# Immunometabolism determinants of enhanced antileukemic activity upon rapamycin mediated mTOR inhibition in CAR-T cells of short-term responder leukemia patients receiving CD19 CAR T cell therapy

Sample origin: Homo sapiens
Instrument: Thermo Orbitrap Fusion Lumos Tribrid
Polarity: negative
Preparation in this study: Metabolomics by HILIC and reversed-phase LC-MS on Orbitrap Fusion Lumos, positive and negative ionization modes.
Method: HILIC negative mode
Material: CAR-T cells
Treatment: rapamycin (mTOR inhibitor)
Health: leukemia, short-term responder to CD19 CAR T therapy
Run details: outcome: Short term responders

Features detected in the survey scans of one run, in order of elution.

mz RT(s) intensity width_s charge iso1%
250.0309 741 4.2e5 2 - -
88.9881 741 9.0e4 11 - -
341.9927 741 5.8e4 2 - -
175.0612 741 5.5e4 36 - -
287.9866 742 4.9e5 2 - -
359.0451 742 3.6e5 2 - -
228.0490 742 3.0e5 2 - -
171.0663 742 2.8e5 3 1 10
114.0275 742 1.9e5 2 - -
232.9755 742 1.6e5 5 - -
103.0038 742 1.5e5 7 - -
331.0461 742 9.5e4 2 - -
349.0188 742 7.5e4 2 - -
309.9688 742 7.5e4 2 - -
261.9867 742 7.1e4 2 - -
127.0765 742 6.2e4 4 - -
253.0499 742 6.0e4 5 - -
189.0405 742 4.3e4 9 - -
145.0144 742 4.2e4 4 - -
94.9808 743 3.7e5 13 - -
385.9637 743 3.3e5 2 - -
133.0143 743 2.1e5 6 - -
315.0053 743 1.9e5 2 - -
147.0430 743 9.6e4 3 - -
281.9698 743 7.1e4 3 - -
401.9285 743 5.9e4 2 - -
191.0027 743 4.4e4 2 - -
336.8875 743 4.7e5 3 - -
129.0194 743 1.8e5 6 - -
363.9820 743 1.7e5 3 - -
347.0400 743 1.5e5 5 1 12
85.0295 743 1.4e5 65 - -
456.8465 743 1.1e5 2 - -
318.8768 743 7.7e4 3 - -
299.9425 743 6.7e4 3 - -
79.9574 743 6.7e4 7 - -
356.8619 743 6.2e4 3 - -
379.9468 743 5.3e4 2 - -
252.9243 743 4.2e4 5 - -
113.0214 744 2.3e5 7 - -
434.8643 744 2.0e5 4 - -
532.8416 744 1.0e5 4 - -
328.0587 744 7.8e4 4 - -
630.8188 744 5.4e4 3 - -
234.9139 744 4.8e4 5 - -
426.0359 744 4.6e4 3 - -
194.0386 744 3.4e5 6 - -
114.0277 744 3.2e5 5 - -
268.9834 744 1.5e5 4 - -
229.0120 744 1.1e5 7 - -
177.0343 744 5.6e4 4 - -
624.8028 744 4.7e4 20 - -
210.9625 745 3.0e5 4 - -
173.0093 745 2.4e5 6 1 10
404.0537 745 2.0e5 4 1 8
510.8595 745 1.8e5 20 - -
159.9654 745 1.1e5 3 - -
446.8202 745 1.0e5 4 - -
176.9432 745 9.3e4 11 - -
608.8372 745 7.4e4 15 - -
272.0889 745 5.2e4 4 - -
89.0213 745 5.1e4 5 - -
352.8902 745 4.9e4 2 - -
448.8158 745 4.1e4 5 - -
88.9881 745 2.9e5 25 - -
178.9403 745 1.8e5 15 - -
488.8777 745 1.7e5 12 - -
186.9651 745 1.0e5 12 - -
326.9889 745 5.2e4 3 - -
278.9497 746 4.2e5 18 1 7
96.9638 746 9.4e4 4 - -
97.9738 746 8.1e4 13 - -
98.9738 747 4.2e5 14 - -
158.9255 747 3.6e5 15 - -
194.9571 747 1.6e5 15 - -
316.8692 749 1.3e5 12 - -
241.0120 749 5.8e4 4 - -
610.8007 750 2.0e5 12 - -
194.9549 750 1.1e5 11 - -
586.8550 750 7.1e4 8 - -
194.9594 750 6.5e4 23 - -
298.8585 750 5.6e4 12 - -
197.8949 751 7.8e4 15 - -
194.9630 751 4.6e4 14 - -
85.0044 752 1.5e5 6 - -
116.9830 754 4.9e4 26 - -
291.0837 754 4.7e4 4 - -
279.0147 754 4.8e4 7 - -
271.0461 755 4.0e4 5 - -
75.0088 755 2.9e5 9 - -
115.0401 755 2.0e5 4 - -
168.9908 755 1.7e5 6 - -
526.8252 755 7.3e4 17 - -
230.0072 755 4.4e4 9 - -
155.0018 757 4.6e5 3 - -
132.8679 757 1.8e5 7 - -
534.8054 757 6.3e4 15 - -
348.8434 757 6.1e4 15 - -
88.0405 757 5.9e4 13 - -
376.9268 757 4.5e4 16 - -
